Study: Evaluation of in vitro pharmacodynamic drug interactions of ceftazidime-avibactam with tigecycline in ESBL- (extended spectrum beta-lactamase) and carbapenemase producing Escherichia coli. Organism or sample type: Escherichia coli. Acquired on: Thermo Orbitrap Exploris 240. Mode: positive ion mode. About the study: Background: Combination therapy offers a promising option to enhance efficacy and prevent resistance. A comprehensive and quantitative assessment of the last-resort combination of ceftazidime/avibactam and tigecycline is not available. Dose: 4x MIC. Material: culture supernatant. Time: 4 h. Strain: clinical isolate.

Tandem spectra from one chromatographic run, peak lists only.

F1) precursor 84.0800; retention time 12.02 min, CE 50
strong (>30%): 84.0807
medium (5-30%): 56.0494
weak (<5%): 42.0337 55.0542 63.0107

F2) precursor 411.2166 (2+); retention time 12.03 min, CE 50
strong (>30%): 127.0865 667.3525
medium (5-30%): 86.0599 141.1030 143.0822 155.0819 171.0760 228.4113 255.1458 295.7358 312.1690 554.3010 650.3303 668.3542

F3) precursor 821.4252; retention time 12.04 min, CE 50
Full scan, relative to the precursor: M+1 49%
strong (>30%): 821.4264
medium (5-30%): 86.0603 127.0868 155.0814 415.8021 477.1642 803.9615 804.3948

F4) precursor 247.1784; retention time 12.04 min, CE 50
strong (>30%): 84.0807 85.0839
weak (<5%): 129.1019 130.1055 230.1579

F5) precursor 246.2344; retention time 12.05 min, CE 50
strong (>30%): 84.0807
weak (<5%): 129.1023 147.1128 229.1548

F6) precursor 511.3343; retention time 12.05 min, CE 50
strong (>30%): 60.0813 70.0651 84.0806 129.1022 141.0350

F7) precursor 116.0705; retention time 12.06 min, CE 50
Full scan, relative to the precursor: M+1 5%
strong (>30%): 70.0650
medium (5-30%): 116.0705

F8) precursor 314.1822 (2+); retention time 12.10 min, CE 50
strong (>30%): 86.0963 228.4032 228.4361
medium (5-30%): 70.0648 81.8044 84.0806 85.4278 91.3007 115.0870 139.0859 167.0815 186.8566 197.1032 402.2482

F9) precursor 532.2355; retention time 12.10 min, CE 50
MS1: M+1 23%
strong (>30%): 63.0076 70.0651 84.0446 86.0602 98.9713 102.0551 130.0497 147.0762 184.1987 185.8920 258.1084 426.6542 484.9034

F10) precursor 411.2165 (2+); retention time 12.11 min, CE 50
strong (>30%): 127.0865 228.4030 228.4321 667.3501
medium (5-30%): 86.0605 102.5555 155.0816 158.2089 159.4773 282.5694 338.0731 347.0760 405.7384

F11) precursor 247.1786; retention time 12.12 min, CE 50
strong (>30%): 84.0807 85.0840
weak (<5%): 56.0494 70.0651 72.0807 129.1020 130.1055 230.1581

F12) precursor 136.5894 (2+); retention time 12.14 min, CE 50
strong (>30%): 70.0651
medium (5-30%): 60.0554 91.0543 116.0710 175.1196 228.4284
weak (<5%): 53.1746 71.0681 80.4511 81.1525 119.0497

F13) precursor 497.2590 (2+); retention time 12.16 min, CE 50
strong (>30%): 228.4239
medium (5-30%): 109.5030 185.0278 224.2025 228.2198 228.3715 228.4850 683.9458

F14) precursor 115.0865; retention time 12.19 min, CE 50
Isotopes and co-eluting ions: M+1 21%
strong (>30%): 70.0650
medium (5-30%): 115.0871

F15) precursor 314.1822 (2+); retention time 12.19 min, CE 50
strong (>30%): 70.0651 84.0807 86.0965 139.0869 228.4053 228.4365 402.2475
medium (5-30%): 197.1044 209.0925 294.7701 346.7294 360.7960 399.6400 426.0195

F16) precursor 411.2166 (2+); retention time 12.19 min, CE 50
strong (>30%): 127.0865 228.4181
medium (5-30%): 228.3646 228.4817 241.2640 297.1541 371.3029 446.8876 648.2307

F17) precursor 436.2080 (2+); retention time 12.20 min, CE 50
strong (>30%): 127.0866 228.4171
medium (5-30%): 98.5995 155.0812 255.1453 312.1676 513.2810 570.3017 571.2997 653.3453 654.3335

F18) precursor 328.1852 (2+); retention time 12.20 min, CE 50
strong (>30%): 70.0650 72.0808 84.0445 228.4259
medium (5-30%): 76.0392 106.3989 328.1858 388.2321 536.8574

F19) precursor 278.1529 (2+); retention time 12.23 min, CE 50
strong (>30%): 84.0808 228.4067
medium (5-30%): 61.0107 66.3876 70.0651 72.0810 75.1230 104.0529 129.1023 147.1134 185.4301 228.4386 305.8978 446.2951

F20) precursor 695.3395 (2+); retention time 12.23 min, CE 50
strong (>30%): 228.4174
medium (5-30%): 171.0765 187.1082 197.1034 454.2315 936.4684

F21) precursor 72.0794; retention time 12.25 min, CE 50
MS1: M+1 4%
strong (>30%): 55.0541 72.0807
medium (5-30%): 57.0572

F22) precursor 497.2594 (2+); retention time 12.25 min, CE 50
strong (>30%): 228.4125
medium (5-30%): 125.3878 130.0878 141.1031 171.0763 552.6162 877.4291

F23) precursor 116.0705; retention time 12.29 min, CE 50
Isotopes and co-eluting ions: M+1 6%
strong (>30%): 70.0650
medium (5-30%): 116.0705

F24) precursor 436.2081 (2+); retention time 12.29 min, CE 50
strong (>30%): 127.0864 228.4179 570.3003 653.3359
medium (5-30%): 155.0814 178.7655 197.4586 228.3574 255.1460 421.7194 443.3795 513.2783

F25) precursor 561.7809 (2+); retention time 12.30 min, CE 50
strong (>30%): 127.0878 152.5665 184.0405 187.1088 228.4037 228.4330 409.3551 515.5740 669.3392 873.4455

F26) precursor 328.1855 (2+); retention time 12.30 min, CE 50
strong (>30%): 70.0651 84.0443 228.4111
medium (5-30%): 89.3315 108.8453 181.6043 509.4301 541.2973

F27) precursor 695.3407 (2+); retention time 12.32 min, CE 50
strong (>30%): 155.0821 171.0765 187.1083 197.1035 211.1085 228.2588 228.4156 300.1204 357.1799 454.2298 513.2439 908.4566 936.4564
medium (5-30%): 1033.5139

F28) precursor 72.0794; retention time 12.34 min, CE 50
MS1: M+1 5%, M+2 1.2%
strong (>30%): 55.0541 72.0807
medium (5-30%): 57.0572

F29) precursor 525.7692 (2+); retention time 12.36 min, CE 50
strong (>30%): 127.0865 228.3997 228.4323
medium (5-30%): 202.9445 557.4801 579.0883 806.4594 896.4638 980.9119

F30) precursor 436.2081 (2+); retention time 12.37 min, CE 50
strong (>30%): 127.0865 228.4108
medium (5-30%): 95.2982 206.0720 570.3075

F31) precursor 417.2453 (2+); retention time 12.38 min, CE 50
strong (>30%): 228.4173
medium (5-30%): 112.0870 175.1195 417.2481
weak (<5%): 129.1032 323.0159 405.3977

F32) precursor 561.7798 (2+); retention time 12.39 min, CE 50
strong (>30%): 228.4091
medium (5-30%): 117.0611 129.1026 129.3679 187.1071 228.4400 357.1766 669.3334 936.4466

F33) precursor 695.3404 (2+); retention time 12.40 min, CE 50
strong (>30%): 171.0769 187.1078 197.1037 228.4041 300.1179 454.2289 669.3369 908.4619 936.4597 1203.5686
medium (5-30%): 211.1079 513.2443 593.2801 937.4320

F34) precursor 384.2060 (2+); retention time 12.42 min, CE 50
strong (>30%): 86.0601 98.3093 99.0978 110.0718 170.3600 203.2016 228.3832 228.4006 228.4324 291.9591 399.8419 541.3403

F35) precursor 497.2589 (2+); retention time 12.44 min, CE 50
strong (>30%): 223.1186 228.4040 228.4292 244.1656 256.1068 442.5416

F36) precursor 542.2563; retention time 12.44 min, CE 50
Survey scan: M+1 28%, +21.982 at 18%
strong (>30%): 70.0651 94.9093 145.9164 319.2532

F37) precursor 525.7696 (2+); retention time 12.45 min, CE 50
strong (>30%): 127.0866 228.4176
medium (5-30%): 121.2780 142.2264 155.0821 168.1471 168.8860 171.0747 221.3001 239.2624 297.1675 552.7289 879.4377 896.4490

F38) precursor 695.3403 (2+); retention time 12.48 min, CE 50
strong (>30%): 153.4631 169.7269 171.0771 187.1085 197.1037 228.4041 228.4335 330.3452 332.2487 669.3354 722.2691 818.7518 908.4694 936.4386

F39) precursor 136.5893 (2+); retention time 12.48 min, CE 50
strong (>30%): 70.0650
medium (5-30%): 60.0555 71.0684 116.0706 175.1189
weak (<5%): 130.0976 158.0926 228.4060

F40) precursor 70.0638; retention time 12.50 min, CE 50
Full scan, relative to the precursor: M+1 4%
strong (>30%): 70.0651
weak (<5%): 43.0542 68.0495

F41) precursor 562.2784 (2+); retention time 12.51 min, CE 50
strong (>30%): 228.4175
medium (5-30%): 141.1030 170.3528 178.4148 237.7368 354.4084 355.5811 358.5437 731.9251 735.6734 811.3948 963.7769

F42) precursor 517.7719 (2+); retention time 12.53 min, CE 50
strong (>30%): 228.4092
medium (5-30%): 115.0869 129.1021 147.1134 171.3265 228.4403 295.9028 517.7742 566.2653 791.3784

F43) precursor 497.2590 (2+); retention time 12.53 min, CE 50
strong (>30%): 171.0772 187.5513 194.8482 228.4202 274.5133 792.9657

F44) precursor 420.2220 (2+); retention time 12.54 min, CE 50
strong (>30%): 197.1047 228.4241 690.8719
medium (5-30%): 92.3937 100.5661 181.8716 212.1883 238.3224 637.3396

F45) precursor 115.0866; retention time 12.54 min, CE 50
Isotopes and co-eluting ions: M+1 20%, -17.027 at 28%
strong (>30%): 70.0651
medium (5-30%): 115.0869
weak (<5%): 45.1166

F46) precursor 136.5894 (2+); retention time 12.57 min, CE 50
strong (>30%): 70.0650
medium (5-30%): 60.0555 91.0542 116.0710 130.0978 175.1190 228.4229
weak (<5%): 71.0685 98.0600 136.5894

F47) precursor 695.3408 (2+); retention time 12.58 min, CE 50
strong (>30%): 155.0829 228.4053 228.4317 280.0607 428.9261 1336.5852

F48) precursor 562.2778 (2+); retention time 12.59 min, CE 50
strong (>30%): 127.0866 155.0815 228.3985 228.4293
medium (5-30%): 136.4380 151.4850 183.9125 423.2249 811.4054

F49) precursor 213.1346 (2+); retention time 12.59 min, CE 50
strong (>30%): 110.0712
medium (5-30%): 60.0557 70.0650 83.0603 86.0964 93.0447 111.0751 116.0708 158.0923 175.1189 228.4173 288.2024
weak (<5%): 56.0496 69.0699

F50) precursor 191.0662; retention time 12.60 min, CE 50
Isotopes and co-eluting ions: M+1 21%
strong (>30%): 44.6911 59.8658 62.4262 70.0287 74.0239 76.0394 109.7140 130.7809 157.2358

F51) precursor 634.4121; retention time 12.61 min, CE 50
strong (>30%): 70.0652 228.4177
medium (5-30%): 78.5103 84.5145 114.4024 260.7661

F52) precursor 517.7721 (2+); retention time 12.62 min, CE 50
strong (>30%): 228.4174
medium (5-30%): 127.0865 129.1025 155.0823 171.0765 268.1376 308.1339 396.1952 538.2681 566.2700 639.3422 706.3640 763.3890 791.3886

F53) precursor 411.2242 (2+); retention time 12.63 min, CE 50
strong (>30%): 101.0712 129.1023 130.0862 136.0756 147.1126 228.4173 237.1236
medium (5-30%): 119.0490 135.0679 174.0917 176.1076 192.1028 310.1773 411.2231

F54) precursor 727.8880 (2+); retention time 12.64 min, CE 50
strong (>30%): 228.3974 228.4293 727.8928
medium (5-30%): 171.0760 439.9400

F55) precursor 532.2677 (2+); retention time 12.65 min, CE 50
strong (>30%): 228.4181
medium (5-30%): 127.0864 141.1019 155.0800 171.0767 226.1187 228.3964 255.1470 316.0851 554.3069 625.3453 722.3884 779.4191 1030.8676

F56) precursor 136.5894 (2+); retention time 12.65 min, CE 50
strong (>30%): 70.0650 228.4242
medium (5-30%): 60.0556 61.8125 91.0543 116.0708 119.0498 175.1190 228.3936

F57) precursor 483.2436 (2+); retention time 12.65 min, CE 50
strong (>30%): 104.2379 127.0865 141.1019 228.3994 228.4303 229.2429 653.3341 830.1938
medium (5-30%): 149.6592 270.2346 381.3969 468.0296

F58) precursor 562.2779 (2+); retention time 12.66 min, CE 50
strong (>30%): 228.4001 228.4320
medium (5-30%): 339.9607 811.4058 882.4556 902.0814

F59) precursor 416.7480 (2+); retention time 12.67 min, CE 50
strong (>30%): 102.9011 105.4147 129.1019 159.5259 173.1293 178.7107 212.6301 228.4016 228.4289 282.1534 285.7493 308.0530 325.9071 632.3953

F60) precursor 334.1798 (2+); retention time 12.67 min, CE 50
strong (>30%): 84.0808 86.0602 127.0866 228.4103 513.2812
medium (5-30%): 89.7984 99.6818 109.5429 171.0761 175.1186 257.0359 421.2805 514.2874

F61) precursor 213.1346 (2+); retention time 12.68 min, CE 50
strong (>30%): 110.0712
medium (5-30%): 60.0555 70.0650 83.0603 86.0964 93.0447 116.0706 175.1189 288.2029
weak (<5%): 56.0494 158.0919 228.4255

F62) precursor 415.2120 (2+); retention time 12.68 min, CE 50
strong (>30%): 228.4174
medium (5-30%): 111.1598 114.0813 126.0550 127.0881 136.7541 189.0870 228.4438 277.1981 285.3669 310.2940 782.0050

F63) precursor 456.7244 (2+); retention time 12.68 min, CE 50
strong (>30%): 228.4177
medium (5-30%): 120.8384 127.0875 129.1020 171.3877 187.1082 509.6551 553.5790

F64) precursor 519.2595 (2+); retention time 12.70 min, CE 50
strong (>30%): 228.4055 228.4376
medium (5-30%): 109.5487 112.0867 129.1019 187.1068 376.6747 497.2713 502.5822 710.6038 1016.6461

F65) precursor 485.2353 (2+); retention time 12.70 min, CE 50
strong (>30%): 127.0870 228.4255
medium (5-30%): 102.1603 124.4225 129.1019 137.5706 206.4524 214.5560 409.0105 490.5540

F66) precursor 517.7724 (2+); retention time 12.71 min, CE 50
strong (>30%): 228.4227
medium (5-30%): 116.1003 127.0864 129.1025 222.7823 228.4491 404.4191 543.9085 608.5099

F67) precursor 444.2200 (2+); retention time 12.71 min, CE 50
strong (>30%): 228.4121 329.1943
medium (5-30%): 175.1212 187.1077 246.1883 604.7159

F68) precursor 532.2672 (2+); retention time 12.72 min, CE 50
strong (>30%): 127.0495 127.0864 141.1028 155.0806 159.0773 228.4261 231.0389 255.1458 497.2830 554.3056 625.3394 722.3986 838.1046 975.9708

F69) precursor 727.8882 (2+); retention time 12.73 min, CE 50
strong (>30%): 228.4176 727.8870
medium (5-30%): 166.8348 170.5686 171.0759 692.3783 837.4392 1073.7679

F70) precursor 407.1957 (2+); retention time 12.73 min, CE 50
strong (>30%): 129.1022
medium (5-30%): 98.5969 101.1074 158.1972 184.4966 205.7134 213.1222 219.6119 228.4151 240.1343 407.1957 499.1768

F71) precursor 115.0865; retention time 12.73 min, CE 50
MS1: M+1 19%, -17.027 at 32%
strong (>30%): 70.0650
medium (5-30%): 115.0871

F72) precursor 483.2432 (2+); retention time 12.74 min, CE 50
strong (>30%): 228.3980 228.4310 724.3817
medium (5-30%): 127.0871 141.1021 158.8289 189.0864 596.3093 653.3362 855.9059

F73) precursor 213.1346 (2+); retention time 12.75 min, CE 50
strong (>30%): 110.0712
medium (5-30%): 60.0555 70.0651 83.0603 86.0964 93.0447 116.0707 175.1189 228.4173 288.2035
weak (<5%): 56.0495 69.0698 121.0398 213.1351

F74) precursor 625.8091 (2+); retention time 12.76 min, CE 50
strong (>30%): 228.4099
medium (5-30%): 155.0812 173.0102 228.4403 369.1302 451.0453 568.2858 1022.1906

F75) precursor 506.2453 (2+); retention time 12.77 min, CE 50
strong (>30%): 228.4244
medium (5-30%): 115.4762 134.0714 204.1217 301.3177 414.1394 657.3623

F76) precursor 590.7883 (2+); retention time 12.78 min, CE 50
strong (>30%): 228.4062 255.5225 450.3033 682.9277
medium (5-30%): 133.7094

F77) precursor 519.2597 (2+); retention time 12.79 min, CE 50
strong (>30%): 228.4053 228.4376
medium (5-30%): 111.0738 127.0853 180.0227 561.0161 606.9568 934.1022

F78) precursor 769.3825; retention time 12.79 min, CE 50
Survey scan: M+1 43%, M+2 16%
strong (>30%): 84.0808 127.0871 129.1020 155.0822 226.1560 244.1648 301.1872 526.2949 597.3298 769.3870
medium (5-30%): 112.8807 275.8515 469.2823 515.0926

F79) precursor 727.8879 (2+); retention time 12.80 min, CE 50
strong (>30%): 228.3997 228.4320 727.8892
medium (5-30%): 171.0772 530.4789 1328.2728

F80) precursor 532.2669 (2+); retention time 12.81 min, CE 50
strong (>30%): 112.0872 115.0872 116.0708 129.0661 158.0926 159.0764 175.1194 218.6409 228.3880 228.4345 304.3776 304.4212 387.1998 835.1854

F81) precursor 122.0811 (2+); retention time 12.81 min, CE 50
strong (>30%): 56.0494 57.0334 104.0705 122.0810
medium (5-30%): 69.0331 70.0650 74.0599 228.4272
weak (<5%): 87.0436 205.5890

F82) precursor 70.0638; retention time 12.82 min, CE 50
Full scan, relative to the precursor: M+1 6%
strong (>30%): 70.0650
weak (<5%): 43.0541 68.0494

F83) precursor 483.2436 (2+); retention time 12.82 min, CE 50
strong (>30%): 228.4037 228.4365
medium (5-30%): 115.0873 127.0862 144.0779 149.1575 167.6762 206.1361 246.0853 653.3395 724.3728 762.7806

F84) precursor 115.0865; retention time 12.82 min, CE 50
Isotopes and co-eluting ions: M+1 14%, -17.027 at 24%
strong (>30%): 70.0650
medium (5-30%): 115.0866

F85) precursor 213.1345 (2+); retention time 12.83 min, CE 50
strong (>30%): 86.0963 110.0712
medium (5-30%): 58.0650 60.0556 70.0651 72.0809 83.0604 93.0448 116.0705 167.1174 175.1188 228.4142 288.2045
weak (<5%): 56.0494

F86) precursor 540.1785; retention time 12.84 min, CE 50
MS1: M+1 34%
strong (>30%): 70.0649 73.0464 86.0964 97.0122 155.0826 231.0426

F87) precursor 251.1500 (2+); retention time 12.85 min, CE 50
strong (>30%): 110.0712 228.4114 251.1501
medium (5-30%): 70.0652 82.0526 86.0965 166.0610 178.1338 223.1568 234.1241
weak (<5%): 83.0605 84.0809 93.0447 413.1399

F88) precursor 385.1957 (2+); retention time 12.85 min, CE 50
strong (>30%): 84.0806 129.1026 228.4270
medium (5-30%): 107.0751 207.6393 301.1854 372.8186 419.0790 526.2997 648.3704

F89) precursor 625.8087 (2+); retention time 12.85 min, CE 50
strong (>30%): 228.4174
medium (5-30%): 155.0811 191.0347 426.6122 455.1374 630.0413

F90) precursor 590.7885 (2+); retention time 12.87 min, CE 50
strong (>30%): 228.4057
medium (5-30%): 127.0872 141.1032 228.4378 601.7253

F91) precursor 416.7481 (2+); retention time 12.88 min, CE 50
strong (>30%): 173.1289 228.3967 228.4293
medium (5-30%): 129.1024 486.2668 560.1302 569.7898 632.3701
